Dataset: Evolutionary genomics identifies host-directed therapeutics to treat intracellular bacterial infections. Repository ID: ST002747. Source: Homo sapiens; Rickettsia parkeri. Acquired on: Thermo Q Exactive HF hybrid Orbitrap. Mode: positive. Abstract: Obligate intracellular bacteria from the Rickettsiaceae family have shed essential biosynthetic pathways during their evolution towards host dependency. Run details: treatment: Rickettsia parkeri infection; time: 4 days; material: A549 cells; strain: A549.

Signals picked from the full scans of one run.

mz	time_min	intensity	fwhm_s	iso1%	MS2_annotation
430.9135	0.42	1.5e7	1	7
362.9259	0.42	1.3e7	1	-
226.9513	0.43	2.8e7	1	-
243.1829	0.44	3.9e7	2	29
485.3585	0.44	3.6e7	2	28	C26H49N2O6+
599.3902	0.47	2.9e7	3	34
384.7720	0.49	1.6e7	3	47
471.3066	0.53	3.2e7	2	25
441.7880	0.53	1.6e7	2	48
226.1802	0.53	1.5e7	2	14	C13H24NO2+
713.4221	0.62	1.4e7	2	43
341.2797	0.77	1.1e8	3	20	C19H37N2O3+
428.3847	0.77	1.3e7	3	26	C24H50N3O3+
494.3244	1.05	2.5e7	6	27
522.3194	1.20	1.9e7	6	27	C25H49NO8P+
399.2505	1.25	1.2e7	3	20	C18H39O7P [M+H]+
572.3347	1.28	1.2e7	3	33
284.2945	1.30	1.9e7	3	19
530.2877	1.32	3.7e7	3	30
300.2895	1.35	8.7e7	3	20
282.2790	1.35	7.4e7	3	20
496.3398	1.36	6.5e7	3	25	LPC 16:0, C24H50NO7P [M+H]+
509.2791	1.49	1.5e7	5	32
496.3398	1.50	1.9e8	3	27
532.3551	1.51	2.2e8	5	36
504.3237	1.51	1.5e8	4	32
574.4019	1.51	5.6e7	5	37
588.4175	1.51	5.0e7	5	38
487.2971	1.51	3.0e7	4	35
675.5223	1.51	1.2e7	5	43
518.3398	1.51	3.9e7	4	35
531.3347	1.51	1.7e7	5	-
560.3863	1.51	1.6e7	5	34
522.3556	1.52	1.3e8	3	29	LPC 18:1, C26H52NO7P [M+H]+
788.5951	1.52	1.5e7	3	53
302.3052	1.54	1.4e7	4	22
524.3350	1.58	1.9e7	3	29
400.3419	1.63	1.6e7	3	24	C23H46NO4+
529.3992	1.64	7.2e7	3	29
522.3556	1.66	3.6e7	5	31	LPC 18:1, C26H52NO7P [M+H]+
480.3447	1.71	3.9e7	3	27	C24H51NO6P+
532.3036	1.74	1.3e7	3	30	C26H47NO8P+
550.3503	1.75	5.0e7	3	29	C27H53NO8P+
482.3605	1.77	1.2e8	3	27
438.2979	1.78	5.1e7	3	24
286.3103	1.81	3.6e7	3	20
508.3765	1.93	1.7e7	4	30
530.3479	2.00	2.0e7	3	36	C31H48NO6+
529.3573	2.18	2.0e7	4	35
524.3713	2.31	8.1e7	3	29	LPC 18:0, C26H54NO7P [M+H]+
482.3243	2.38	2.7e7	4	26
508.3764	2.60	2.0e7	4	29
408.2932	2.61	4.7e7	3	29	C24H42NO2S+
510.3921	2.68	1.6e7	3	29
466.3294	2.70	2.0e7	4	26
408.3083	2.96	3.1e7	3	25	C22H43NNaO4+
444.3795	2.96	1.2e7	3	27
431.3842	2.97	6.5e7	3	26
228.1958	2.97	2.7e7	3	14	C13H26NO2+
473.4313	2.97	2.6e7	3	29
487.4469	2.97	2.2e7	3	33
431.3843	3.09	6.3e7	3	25
228.1958	3.09	3.2e7	3	14	C13H26NO2+
473.4313	3.09	3.0e7	3	29
487.4469	3.09	2.7e7	3	31
408.3083	3.09	2.6e7	3	24
444.3795	3.09	1.4e7	3	27
244.1907	3.09	1.3e7	3	14	C13H26NO3+
370.3679	3.38	1.6e7	3	25	C23H48NO2+
494.3607	3.39	1.4e7	3	28
391.2840	3.52	2.1e8	3	27
413.2659	3.52	9.8e7	3	25
478.3890	3.52	6.0e7	3	34
492.4046	3.52	5.8e7	3	32
436.3419	3.52	4.3e7	3	28	C26H46NO4+
803.5428	3.52	2.3e7	2	52
884.5442	3.73	3.5e7	3	57
338.3417	3.79	2.8e7	3	23
675.6766	3.79	1.8e7	2	47
673.5285	3.81	1.9e7	3	43	SM 32:2;O2, C37H73N2O6P [M+H]+
762.6007	3.84	1.5e7	4	45	PC 34:0, C42H84NO8P [M+H]+
398.3993	3.89	1.5e7	3	29	C25H52NO2+
676.4913	3.98	2.4e7	7	40	PC 28:1, C36H70NO8P [M+H]+
776.5798	4.04	4.0e7	4	48
676.4912	4.06	2.1e7	4	40	PC 28:1, C36H70NO8P [M+H]+
702.5067	4.13	7.8e7	14	41	PC 30:2, C38H72NO8P [M+H]+
608.4650	4.17	2.1e7	4	35	LPC 24:0, C32H66NO7P [M+H]+
634.4807	4.18	4.6e7	4	37	C34H68NO7P [M+H]+
838.5591	4.19	7.2e7	4	50
728.5223	4.20	1.5e8	11	45	PC 32:3, C40H74NO8P [M+H]+
779.5414	4.20	1.3e7	12	73
1153.7201	4.21	1.4e7	4	62
750.5643	4.24	1.9e7	4	47
690.5066	4.24	1.4e7	7	41	PC 29:1, C37H72NO8P [M+H]+
675.5434	4.25	7.3e8	4	43	SM 32:1;O2, C37H75N2O6P [M+H]+
697.5252	4.25	1.6e7	4	40	C37H75N2NaO6P+
764.5438	4.31	1.3e7	8	-
804.6111	4.31	3.3e7	4	51
776.5797	4.31	2.0e7	4	47
778.5380	4.32	2.9e7	12	-	PC 36:6, C44H76NO8P [M+H]+
678.5068	4.34	7.1e8	4	41
1356.0061	4.34	4.0e7	3	77
1379.0590	4.34	2.7e7	3	82
701.5591	4.35	7.1e8	4	45	SM 34:2;O2, C39H77N2O6P [M+H]+
750.5643	4.35	1.2e7	4	42
804.5533	4.39	6.0e7	7	51	PC 38:7, C46H78NO8P [M+H]+
716.5215	4.39	2.5e7	6	44	C39H75NO8P+
790.5593	4.40	2.0e7	5	52
726.5042	4.40	1.4e7	5	56	C38H74NNaO8P+
1459.0559	4.41	1.2e7	7	-
704.5224	4.42	1.8e9	9	43	C38H74NO8P [M+H]+
1408.0364	4.42	1.2e8	3	85
876.5592	4.43	3.5e7	4	56
852.5594	4.45	3.2e7	5	48	PI 34:2, C43H79O13P [M+NH4]+
677.5592	4.45	4.0e7	4	37	SM 32:0;O2, C37H77N2O6P [M+H]+
742.5372	4.45	1.3e7	8	42	C41H77NO8P+
575.5030	4.45	1.2e7	13	49
754.5378	4.46	1.6e8	4	48
1458.0517	4.47	1.2e7	7	-
301.7908	4.48	1.2e7	3	-
902.5752	4.48	7.7e7	5	52	PI 38:5, C47H81O13P [M+NH4]+
885.5478	4.48	1.2e7	6	54	C47H81O13P [M+H]+
1434.0524	4.50	1.0e8	5	91
625.5194	4.50	1.4e7	6	47
689.5593	4.54	2.8e8	3	43
780.5536	4.54	1.5e8	4	52	PC 36:5, C44H78NO8P [M+H]+
734.4962	4.54	5.8e7	4	39	PS 32:1, C38H72NO10P [M+H]+
830.5687	4.54	1.4e7	4	52
1510.0842	4.56	1.5e7	10	104
730.5382	4.58	2.4e9	10	45
1460.0684	4.58	1.8e8	4	93
760.5122	4.61	4.9e7	10	44	PS 34:2, C40H74NO10P [M+H]+
692.5227	4.62	6.7e7	4	47
1486.0842	4.65	5.9e7	7	98
664.5275	4.66	3.3e7	4	39	PC O-28:0, C36H74NO7P [M+H]+
703.5752	4.66	2.5e7	5	49
301.7917	4.68	1.2e7	6	-
738.5069	4.70	5.4e7	4	45
1448.0694	4.70	1.4e7	3	94
808.5744	4.72	2.1e7	6	28
756.5538	4.73	9.4e8	12	48
1512.0998	4.73	2.7e7	8	92
688.4913	4.74	4.5e7	5	46
768.5532	4.75	2.2e7	5	51
339.2891	4.76	2.0e7	6	27	C21H39O3+
904.5908	4.76	3.1e7	5	50
688.5276	4.76	2.6e7	6	43
786.5278	4.76	1.5e7	12	48
690.5432	4.77	8.9e7	9	44	PC O-30:1, C38H76NO7P [M+H]+
792.5748	4.77	4.8e7	5	49
775.5484	4.77	1.4e7	5	60
744.5538	4.78	1.8e8	5	46	C41H79NO8P+
740.5586	4.78	1.4e7	5	-	PC O-34:4, C42H78NO7P [M+H]+
718.5381	4.79	2.9e8	4	44
636.4963	4.79	2.5e7	4	39
1474.0846	4.79	1.6e7	4	82
714.5066	4.80	2.3e7	4	44
794.5726	4.80	1.2e7	6	57
878.5755	4.82	4.7e7	5	53	PI 36:3, C45H81O13P [M+NH4]+
601.5194	4.82	1.2e7	6	43
1460.1249	4.83	2.8e7	5	-
1433.1040	4.83	1.5e7	3	75
1485.1355	4.83	1.3e7	6	-
1406.1417	4.85	1.4e8	4	82
703.5749	4.86	3.2e9	5	44
1459.1207	4.88	3.3e7	5	-
1461.1291	4.88	1.4e7	6	-
1486.1450	4.88	1.2e7	5	-
806.5693	4.90	1.6e8	4	49	PC 38:6, C46H80NO8P [M+H]+
1409.1028	4.90	4.3e7	3	103
764.5590	4.90	2.5e7	4	52	PC O-36:6, C44H78NO7P [M+H]+
764.5219	4.91	2.0e7	5	-
627.5349	4.91	1.5e7	4	41
1512.0990	4.92	2.1e7	4	103
836.5436	4.92	1.7e7	3	-	PS 40:6, C46H78NO10P [M+H]+
854.5760	4.92	1.7e7	4	43	PI 34:1, C43H81O13P [M+NH4]+
837.5470	4.92	1.6e7	3	27
1462.0836	4.93	4.4e7	4	92
1412.0682	4.94	3.0e8	3	85
1538.1158	4.94	2.2e7	3	104
1422.0893	4.94	2.0e7	3	80
706.5382	4.95	2.7e9	4	43
1488.0996	4.95	5.6e7	3	92
1450.0862	4.95	1.5e7	3	83
1438.0838	4.95	1.1e8	3	90
738.6466	4.95	3.7e7	4	51
714.5430	4.95	2.6e7	5	42
782.5693	4.96	4.3e8	4	50
832.5849	4.96	1.8e8	3	53	PC 40:7, C48H82NO8P [M+H]+
716.5586	4.96	1.3e8	6	44
690.5433	4.96	9.6e7	3	44	PC O-30:1, C38H76NO7P [M+H]+
729.5907	4.96	6.9e7	3	45	SM 36:2;O2, C41H81N2O6P [M+H]+
808.5823	4.96	5.4e7	6	44
678.5438	4.96	3.4e7	3	46	PC O-29:0, C37H76NO7P [M+H]+
790.5735	4.96	2.6e7	3	52	PC O-38:7, C46H80NO7P [M+H]+
740.5583	4.96	1.5e7	3	45	PC O-34:4, C42H78NO7P [M+H]+
742.5740	4.97	5.2e7	4	42	PC O-34:3, C42H80NO7P [M+H]+
770.5692	4.97	5.1e7	5	44	C43H81NO8P+
792.5881	4.97	2.2e7	4	46	PC O-38:6, C46H82NO7P [M+H]+
732.5538	4.98	4.1e9	6	44
